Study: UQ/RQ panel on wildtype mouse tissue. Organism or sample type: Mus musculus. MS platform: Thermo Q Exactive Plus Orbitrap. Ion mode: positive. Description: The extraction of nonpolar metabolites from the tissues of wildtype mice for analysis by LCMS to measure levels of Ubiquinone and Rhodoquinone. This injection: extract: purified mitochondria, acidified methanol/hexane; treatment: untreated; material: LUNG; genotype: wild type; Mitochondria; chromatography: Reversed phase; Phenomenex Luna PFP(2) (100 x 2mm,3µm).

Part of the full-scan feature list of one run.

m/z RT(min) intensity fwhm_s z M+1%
938.776 4.62 4.7e4 4 - -
668.614 4.62 4.3e4 4 - -
768.469 4.62 2.8e4 4 - -
797.525 4.62 2.4e4 3 - -
690.616 4.62 2.1e4 5 - -
743.446 4.62 2.0e4 6 - -
763.669 4.62 1.6e4 4 - -
653.608 4.62 1.4e4 4 - -
926.784 4.63 4.0e4 2 - -
744.594 4.63 3.4e4 4 - -
789.612 4.63 3.1e4 4 - -
655.490 4.63 2.0e4 2 - -
809.570 4.63 1.8e4 4 - -
688.604 4.64 5.8e4 5 1 47
634.982 4.64 5.6e4 2 1 45
620.539 4.64 5.3e4 2 - -
632.473 4.64 5.2e4 4 - -
919.727 4.64 4.6e4 5 - -
617.499 4.64 4.4e4 4 - -
816.646 4.64 3.9e4 3 - -
937.746 4.64 3.8e4 4 - -
621.974 4.64 3.7e4 2 - -
901.742 4.64 3.5e4 4 - -
918.228 4.64 2.3e4 2 - -
817.462 4.65 5.6e4 4 - -
897.737 4.65 5.3e4 6 - -
669.415 4.65 4.9e4 8 - -
922.742 4.65 4.2e4 4 - -
927.762 4.65 4.2e4 6 1 94
616.590 4.65 3.2e4 3 - -
821.713 4.65 3.0e4 9 - -
978.769 4.65 2.9e4 4 - -
885.702 4.66 4.4e4 3 - -
948.755 4.66 4.3e4 6 - -
805.574 4.66 4.0e4 2 - -
768.634 4.66 3.6e4 4 - -
970.748 4.66 3.1e4 6 1 90
735.534 4.66 2.7e4 3 - -
958.720 4.66 2.3e4 2 - -
634.454 4.67 6.0e4 8 - -
614.474 4.67 2.0e4 4 - -
677.607 4.68 4.0e4 7 - -
694.491 4.69 4.3e4 5 - -
765.387 4.70 5.2e4 3 - -
666.344 4.71 4.9e4 3 - -
608.498 4.71 4.9e4 6 - -
852.379 4.71 4.4e4 5 - -
777.567 4.72 5.6e4 5 - -
795.687 4.72 5.4e4 8 - -
855.336 4.72 5.3e4 3 - -
845.621 4.72 5.1e4 6 - -
857.332 4.72 4.8e4 5 - -
735.653 4.73 4.4e4 5 - -
749.530 4.73 3.3e4 15 - -
796.539 4.74 5.9e4 10 - -
734.650 4.75 5.6e4 7 - -
922.745 4.75 5.0e4 3 - -
642.505 4.75 4.1e4 5 - -
924.755 4.75 3.0e4 4 - -
636.593 4.76 5.6e4 3 - -
908.716 4.76 4.8e4 4 - -
946.754 4.76 4.1e4 7 1 93
611.463 4.76 4.0e4 3 - -
760.204 4.76 3.5e4 4 1 57
764.687 4.76 3.1e4 2 - -
660.493 4.76 2.6e4 2 - -
655.577 4.76 1.8e4 4 - -
782.651 4.77 6.0e4 2 - -
799.659 4.77 4.6e4 7 - -
699.596 4.77 4.6e4 2 - -
639.488 4.77 4.1e4 3 1 43
978.773 4.77 2.9e4 4 - -
634.594 4.77 2.6e4 3 - -
697.623 4.77 1.9e4 7 - -
721.644 4.77 1.8e4 4 - -
785.676 4.78 5.8e4 6 - -
650.617 4.78 4.9e4 9 - -
778.700 4.78 4.4e4 9 - -
923.765 4.78 4.2e4 7 - -
854.708 4.78 4.0e4 7 - -
886.706 4.78 3.8e4 7 - -
820.724 4.78 3.4e4 4 - -
701.524 4.78 3.3e4 3 - -
659.601 4.78 3.2e4 6 - -
945.732 4.78 2.9e4 9 - -
811.676 4.78 2.7e4 4 - -
954.785 4.78 2.6e4 3 - -
974.753 4.78 2.3e4 2 - -
695.605 4.78 2.2e4 3 - -
966.752 4.78 2.2e4 4 - -
658.500 4.79 5.6e4 4 - -
802.661 4.79 4.8e4 7 - -
948.768 4.79 4.3e4 4 1 47
960.758 4.79 4.1e4 5 - -
716.637 4.79 4.0e4 3 1 64
925.757 4.79 3.2e4 6 - -
943.741 4.79 3.2e4 4 - -
953.764 4.79 3.2e4 9 - -
969.746 4.79 3.1e4 7 - -
891.678 4.79 3.1e4 10 - -
812.511 4.79 3.0e4 4 - -
952.773 4.79 2.7e4 6 - -
645.512 4.79 2.5e4 7 - -
990.701 4.79 2.5e4 6 - -
624.487 4.79 2.2e4 3 - -
747.566 4.80 6.0e4 6 - -
850.738 4.80 5.8e4 6 - -
840.697 4.80 5.6e4 5 - -
836.720 4.80 5.4e4 8 - -
694.629 4.80 4.9e4 4 - -
640.593 4.80 4.8e4 4 - -
928.762 4.80 4.8e4 17 - -
742.634 4.80 4.4e4 4 - -
900.748 4.80 4.2e4 6 1 87
724.623 4.80 4.0e4 4 - -
636.996 4.80 3.9e4 3 - -
750.664 4.80 3.8e4 10 - -
844.705 4.80 3.8e4 4 - -
619.528 4.80 3.8e4 6 - -
720.658 4.80 3.5e4 9 - -
635.463 4.80 3.4e4 22 - -
748.535 4.80 3.3e4 7 - -
731.599 4.80 3.3e4 4 - -
781.579 4.80 3.2e4 3 - -
807.589 4.80 3.0e4 3 - -
630.501 4.80 2.9e4 6 - -
727.616 4.80 2.8e4 3 - -
652.633 4.80 2.8e4 6 - -
623.995 4.80 2.7e4 3 - -
638.000 4.80 2.7e4 2 - -
768.664 4.80 2.7e4 12 - -
887.722 4.80 2.7e4 8 - -
876.744 4.80 2.6e4 6 1 88
665.591 4.80 2.5e4 3 - -
961.773 4.80 2.5e4 6 - -
951.721 4.80 2.5e4 6 - -
753.652 4.80 2.4e4 10 - -
890.752 4.80 2.4e4 4 - -
650.005 4.80 2.2e4 3 - -
767.532 4.80 2.0e4 7 - -
661.603 4.80 1.6e4 5 - -
635.598 4.80 1.5e4 8 - -
841.695 4.81 5.7e4 7 - -
845.638 4.81 5.6e4 4 - -
698.597 4.81 5.2e4 10 - -
830.684 4.81 5.1e4 6 - -
605.456 4.81 5.0e4 2 1 58
927.742 4.81 4.7e4 23 - -
652.553 4.81 4.7e4 3 - -
856.691 4.81 4.5e4 7 - -
868.710 4.81 4.3e4 12 - -
871.715 4.81 4.2e4 11 - -
686.553 4.81 4.1e4 6 - -
689.516 4.81 4.0e4 5 - -
938.763 4.81 3.9e4 8 - -
797.673 4.81 3.9e4 5 - -
943.724 4.81 3.9e4 9 - -
741.493 4.81 3.6e4 4 - -
847.612 4.81 3.6e4 6 - -
930.748 4.81 3.4e4 6 - -
725.624 4.81 3.1e4 5 - -
889.691 4.81 2.9e4 9 - -
646.838 4.81 2.9e4 2 - -
657.505 4.81 2.9e4 4 - -
838.720 4.81 2.4e4 12 - -
971.754 4.81 2.4e4 5 - -
799.467 4.81 1.9e4 4 - -
986.778 4.81 1.8e4 6 - -
941.732 4.82 6.0e4 5 - -
722.655 4.82 5.0e4 10 1 45
915.719 4.82 4.8e4 3 - -
911.740 4.82 4.8e4 4 1 65
816.674 4.82 4.6e4 11 - -
685.566 4.82 4.2e4 3 - -
688.631 4.82 3.8e4 5 - -
774.683 4.82 3.5e4 6 - -
878.771 4.82 3.3e4 7 - -
824.687 4.82 3.2e4 7 1 84
719.532 4.82 2.8e4 5 - -
838.730 4.82 2.8e4 5 - -
957.734 4.82 2.8e4 6 - -
689.626 4.82 2.7e4 5 - -
704.412 4.82 2.3e4 10 - -
988.770 4.82 1.9e4 4 - -
676.601 4.82 1.9e4 2 - -
622.423 4.82 1.6e4 3 - -
896.731 4.83 5.4e4 6 - -
780.699 4.83 4.9e4 6 - -
898.738 4.83 3.9e4 7 - -
706.505 4.83 3.8e4 5 - -
798.677 4.83 3.8e4 4 - -
754.648 4.83 3.6e4 2 - -
972.760 4.83 3.0e4 9 - -
904.761 4.83 2.9e4 4 - -
782.678 4.83 2.1e4 6 - -
619.430 4.83 2.0e4 5 - -
989.741 4.83 1.6e4 6 - -
617.587 4.84 3.4e4 5 - -
710.653 4.84 3.2e4 15 - -
726.612 4.84 2.8e4 6 - -
718.555 4.84 2.6e4 6 - -
645.501 4.84 2.3e4 9 - -
940.754 4.84 2.2e4 6 - -
632.563 4.84 1.8e4 8 - -
653.503 4.85 5.6e4 4 1 53
843.683 4.85 5.0e4 3 - -
740.645 4.85 4.9e4 7 - -
847.625 4.85 4.0e4 8 - -
857.684 4.85 3.6e4 4 - -
916.713 4.85 2.4e4 6 - -
626.590 4.85 2.2e4 4 - -
623.607 4.85 1.6e4 4 - -
739.637 4.86 5.9e4 5 - -
624.604 4.86 5.5e4 11 - -
712.616 4.86 5.3e4 7 - -
892.680 4.86 3.8e4 7 - -
812.689 4.86 3.7e4 2 1 83
730.654 4.86 3.2e4 4 - -
864.760 4.86 2.5e4 12 - -
690.524 4.86 2.0e4 13 - -
952.753 4.86 1.7e4 3 - -
806.401 4.86 1.4e4 4 1 75
771.614 4.87 4.8e4 2 - -
713.628 4.87 4.7e4 9 - -
621.435 4.87 4.3e4 4 - -
837.588 4.87 3.7e4 7 - -
838.580 4.87 3.6e4 4 - -
659.473 4.87 3.5e4 3 - -
660.488 4.87 3.3e4 4 1 65
664.271 4.87 3.0e4 4 - -
707.488 4.87 2.3e4 4 - -
903.722 4.87 2.1e4 8 - -
601.550 4.87 1.8e4 5 - -
978.776 4.87 1.7e4 7 - -
874.666 4.87 1.5e4 5 - -
601.472 4.87 1.4e4 6 - -
834.707 4.88 5.0e4 6 - -
639.495 4.88 3.1e4 6 1 38
753.502 4.88 2.8e4 9 - -
663.155 4.88 2.7e4 4 - -
664.692 4.88 2.5e4 4 - -
973.742 4.88 1.5e4 6 - -
762.686 4.89 5.3e4 6 1 52
664.646 4.89 4.4e4 23 - -
804.706 4.89 4.2e4 3 1 55
789.614 4.89 4.1e4 4 - -
941.713 4.89 3.1e4 3 - -
913.711 4.89 2.6e4 4 - -
649.434 4.89 2.0e4 5 - -
947.749 4.89 1.8e4 13 - -
734.665 4.89 1.7e4 7 - -
606.590 4.90 4.9e4 4 - -
839.635 4.90 3.8e4 4 - -
761.567 4.90 3.1e4 5 - -
844.703 4.90 2.1e4 4 - -
670.522 4.90 1.6e4 9 - -
756.619 4.91 5.6e4 3 1 75
789.605 4.91 3.1e4 11 - -
933.709 4.91 2.5e4 5 - -
719.544 4.91 2.0e4 3 - -
965.818 4.91 1.8e4 6 - -
648.458 4.91 1.8e4 2 - -
836.581 4.92 2.2e4 12 - -
701.598 4.92 1.9e4 4 - -
959.742 4.92 1.9e4 13 - -
607.525 4.94 4.1e4 5 - -
687.630 4.94 2.7e4 6 - -
744.575 4.94 2.2e4 2 - -
669.616 4.94 2.0e4 9 - -
776.698 4.94 1.5e4 4 - -
758.613 4.95 3.2e4 9 - -
667.533 4.95 3.1e4 2 - -
641.504 4.95 3.1e4 4 - -
724.652 4.95 2.8e4 9 - -
660.502 4.95 2.8e4 6 - -
925.747 4.95 2.7e4 4 - -
946.726 4.95 2.6e4 16 - -
729.647 4.95 2.0e4 4 - -
747.554 4.95 1.7e4 8 - -
776.240 4.95 1.5e4 8 - -
774.255 4.95 1.5e4 2 - -
971.757 4.95 1.4e4 6 - -
784.660 4.96 4.6e4 14 - -
783.605 4.96 4.3e4 5 - -
642.510 4.96 4.1e4 14 - -
785.668 4.96 3.8e4 4 - -
676.627 4.96 3.0e4 7 1 49
657.598 4.96 2.9e4 6 - -
864.270 4.96 2.8e4 3 - -
683.498 4.96 2.5e4 6 - -
729.635 4.96 2.5e4 6 - -
760.689 4.96 2.4e4 4 - -
866.272 4.96 2.4e4 2 - -
847.645 4.96 1.7e4 4 - -
778.662 4.97 5.2e4 3 1 51
784.638 4.97 4.0e4 4 - -
637.639 4.97 4.0e4 8 - -
631.558 4.97 3.7e4 3 - -
762.704 4.97 3.0e4 2 - -
629.506 4.97 2.6e4 4 - -
930.764 4.97 2.4e4 9 - -
838.739 4.97 1.9e4 6 - -
795.701 4.97 1.6e4 4 - -
718.663 4.98 5.8e4 7 1 69
647.455 4.98 5.6e4 4 - -
809.616 4.98 5.1e4 4 - -
654.569 4.98 5.0e4 2 1 53
708.633 4.98 4.6e4 6 - -
659.514 4.98 4.3e4 4 - -
922.762 4.98 3.9e4 10 - -
656.604 4.98 3.7e4 6 - -
675.497 4.98 2.7e4 6 - -
713.439 4.98 1.6e4 6 - -
653.508 4.99 5.0e4 6 - -
702.527 4.99 5.0e4 5 - -
806.705 4.99 4.3e4 7 - -
672.527 4.99 4.2e4 298 - -
808.721 4.99 4.1e4 4 - -
688.518 4.99 3.5e4 14 - -
648.471 4.99 3.4e4 3 - -
743.632 4.99 2.9e4 6 - -
906.805 4.99 2.7e4 4 - -
755.653 4.99 2.5e4 8 - -
970.756 4.99 2.5e4 4 - -
715.630 4.99 2.2e4 7 - -
667.637 4.99 2.0e4 12 - -
960.755 4.99 2.0e4 6 - -
704.646 4.99 1.9e4 11 - -
952.779 4.99 1.8e4 6 - -
864.777 4.99 1.6e4 7 - -
768.115 4.99 1.5e4 4 - -
860.741 5.00 5.2e4 7 1 46
834.738 5.00 5.1e4 10 - -
832.713 5.00 4.5e4 12 - -
887.760 5.00 4.4e4 7 - -
796.663 5.00 4.4e4 10 - -
776.715 5.00 4.0e4 3 - -
852.726 5.00 4.0e4 12 - -
851.723 5.00 3.9e4 9 - -
752.654 5.00 3.6e4 7 - -
754.661 5.00 3.6e4 20 - -
811.677 5.00 3.3e4 7 - -
879.769 5.00 3.1e4 13 - -
848.751 5.00 3.0e4 7 - -
750.682 5.00 2.9e4 9 - -
618.610 5.00 2.9e4 9 - -
782.688 5.00 2.9e4 6 - -
955.753 5.00 2.8e4 10 1 96
842.697 5.00 2.8e4 5 - -
661.505 5.00 2.6e4 7 1 32
964.827 5.00 2.6e4 3 - -
786.675 5.00 2.4e4 9 - -
954.780 5.00 2.3e4 5 - -
797.133 5.00 1.8e4 5 - -
966.801 5.00 1.8e4 9 - -
963.758 5.00 1.7e4 4 - -
812.512 5.00 1.6e4 9 - -
846.735 5.00 1.6e4 6 - -
938.783 5.01 5.9e4 6 1 67
885.718 5.01 5.9e4 18 - -
891.693 5.01 5.4e4 11 - -
878.754 5.01 5.4e4 7 - -
764.700 5.01 4.7e4 15 - -
655.490 5.01 4.7e4 2 - -
736.679 5.01 4.7e4 11 1 55
818.697 5.01 4.5e4 2 - -
726.624 5.01 4.3e4 8 - -
918.708 5.01 3.9e4 7 - -
906.787 5.01 3.5e4 8 - -
840.701 5.01 3.3e4 5 - -
856.703 5.01 3.2e4 17 - -
694.648 5.01 3.1e4 10 - -
720.680 5.01 3.1e4 4 - -
610.391 5.01 3.0e4 2 - -
742.658 5.01 2.7e4 3 - -
611.351 5.01 2.7e4 7 - -
731.600 5.01 2.7e4 9 - -
640.584 5.01 2.6e4 7 - -
609.978 5.01 2.6e4 2 - -
962.768 5.01 2.4e4 19 - -
854.728 5.01 2.4e4 7 - -
950.800 5.01 2.3e4 7 - -
845.703 5.01 1.8e4 5 - -
699.600 5.01 1.6e4 5 - -
678.641 5.02 5.3e4 4 - -
865.681 5.02 4.8e4 7 1 69
902.697 5.02 3.4e4 7 - -
677.485 5.02 2.4e4 7 - -
890.668 5.02 2.0e4 4 - -
972.749 5.02 2.0e4 7 1 76
647.575 5.02 1.9e4 5 - -
673.525 5.02 1.4e4 8 - -
621.545 5.03 4.9e4 4 - -
922.744 5.03 4.8e4 6 - -
799.647 5.03 4.7e4 4 - -
749.556 5.03 4.4e4 5 - -
822.732 5.03 4.0e4 9 - -
800.661 5.03 3.8e4 4 - -
679.483 5.03 3.7e4 23 - -
877.752 5.03 3.4e4 8 - -
